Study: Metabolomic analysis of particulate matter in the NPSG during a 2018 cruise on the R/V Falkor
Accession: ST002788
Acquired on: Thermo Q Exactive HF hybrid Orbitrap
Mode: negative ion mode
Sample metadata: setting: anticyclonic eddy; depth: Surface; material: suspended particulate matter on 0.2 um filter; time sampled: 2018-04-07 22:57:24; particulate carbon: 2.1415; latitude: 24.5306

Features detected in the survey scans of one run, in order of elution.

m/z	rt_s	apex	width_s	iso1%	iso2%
161.046	1203	3.0e5	39	-	-
216.089	1203	2.8e5	9	-	-
454.854	1203	2.6e5	15	-	-
120.019	1203	1.8e5	20	-	-
380.871	1203	1.6e5	4	-	-
516.333	1204	5.1e5	36	-	-
500.816	1204	4.0e5	23	-	-
633.796	1204	2.1e5	13	-	-
198.078	1204	1.7e5	10	-	-
135.055	1204	1.7e5	9	-	-
504.857	1204	1.4e5	9	-	-
630.795	1205	3.1e5	37	-	-
256.236	1205	2.8e5	27	-	-
365.884	1205	2.5e5	28	-	-
284.906	1205	2.4e5	38	-	-
144.056	1205	2.2e5	7	-	-
458.859	1205	6.8e5	49	-	-
496.836	1205	4.4e5	15	-	-
354.859	1205	3.5e5	10	-	-
118.951	1205	3.0e5	53	-	-
185.971	1205	2.3e5	28	-	-
76.969	1205	1.7e5	5	-	-
727.760	1206	5.7e5	5	-	-
549.319	1206	4.8e5	17	-	-
376.881	1206	3.6e5	14	-	-
60.947	1206	3.5e5	41	-	-
61.027	1206	2.8e5	14	-	-
248.945	1206	2.3e5	18	-	-
540.807	1206	2.0e5	4	-	-
237.932	1206	1.8e5	11	-	-
736.757	1206	1.8e5	4	-	-
100.039	1206	1.3e5	4	-	-
697.771	1207	2.0e5	4	-	-
646.791	1207	2.0e5	10	-	-
498.819	1207	1.9e5	16	-	-
761.251	1207	1.7e5	6	-	-
248.895	1208	3.5e5	40	-	-
273.925	1208	2.5e5	15	-	-
644.292	1208	1.5e5	12	-	-
135.944	1210	2.0e5	18	-	-
99.005	1210	1.3e5	14	-	-
147.067	1211	4.2e5	29	-	-
61.027	1211	3.0e5	75	-	-
133.040	1211	2.7e5	28	-	-
708.268	1211	2.5e5	27	-	-
202.073	1211	2.5e5	54	-	-
166.061	1211	2.2e5	15	-	-
60.974	1211	2.1e5	9	-	-
315.902	1211	2.1e5	25	-	-
164.977	1211	1.8e5	6	-	-
190.073	1211	1.7e5	22	-	-
674.777	1212	5.4e5	6	-	-
61.003	1212	3.0e5	7	-	-
293.920	1212	2.1e5	10	-	-
772.246	1212	1.8e5	12	-	-
199.955	1212	1.5e5	6	-	-
157.015	1212	1.4e5	6	-	-
191.958	1212	1.3e5	8	-	-
780.741	1213	3.5e5	4	-	-
84.008	1213	2.9e5	7	-	-
185.975	1213	1.8e5	16	-	-
227.321	1214	3.4e5	8	-	-
140.045	1214	2.1e5	14	-	-
71.982	1214	2.1e5	7	-	-
504.325	1214	2.0e5	9	-	-
112.039	1214	1.5e5	12	-	-
357.884	1215	7.0e5	46	-	-
392.855	1215	6.5e5	43	-	-
220.918	1215	4.5e5	43	-	-
454.352	1215	3.0e5	18	-	-
100.039	1215	1.7e5	4	-	-
84.019	1215	1.3e5	5	-	-
198.078	1217	2.2e5	10	-	-
89.023	1217	1.8e5	7	-	-
120.948	1217	1.5e5	8	-	-
107.043	1218	6.6e5	17	-	-
108.019	1218	6.3e5	20	-	-
82.040	1218	6.3e5	11	-	-
133.051	1218	6.0e5	13	-	-
125.035	1218	5.2e5	11	-	-
93.008	1218	4.9e5	11	-	-
162.067	1218	4.8e5	8	-	-
164.046	1218	3.5e5	16	-	-
160.051	1218	3.5e5	20	-	-
323.899	1218	3.3e5	41	-	-
116.024	1218	3.3e5	23	-	-
138.066	1218	3.3e5	65	-	-
187.062	1218	3.1e5	47	-	-
67.029	1218	3.0e5	18	-	-
146.035	1218	2.9e5	19	-	-
150.030	1218	2.6e5	18	-	-
409.854	1218	2.3e5	11	-	-
158.943	1218	1.8e5	45	-	-
345.888	1218	1.4e5	7	-	-
370.882	1218	1.3e5	8	-	-
60.869	1219	5.6e5	29	-	-
580.814	1219	2.4e5	6	-	-
622.296	1219	2.2e5	17	-	-
225.968	1219	2.1e5	20	-	-
101.034	1219	1.8e5	9	-	-
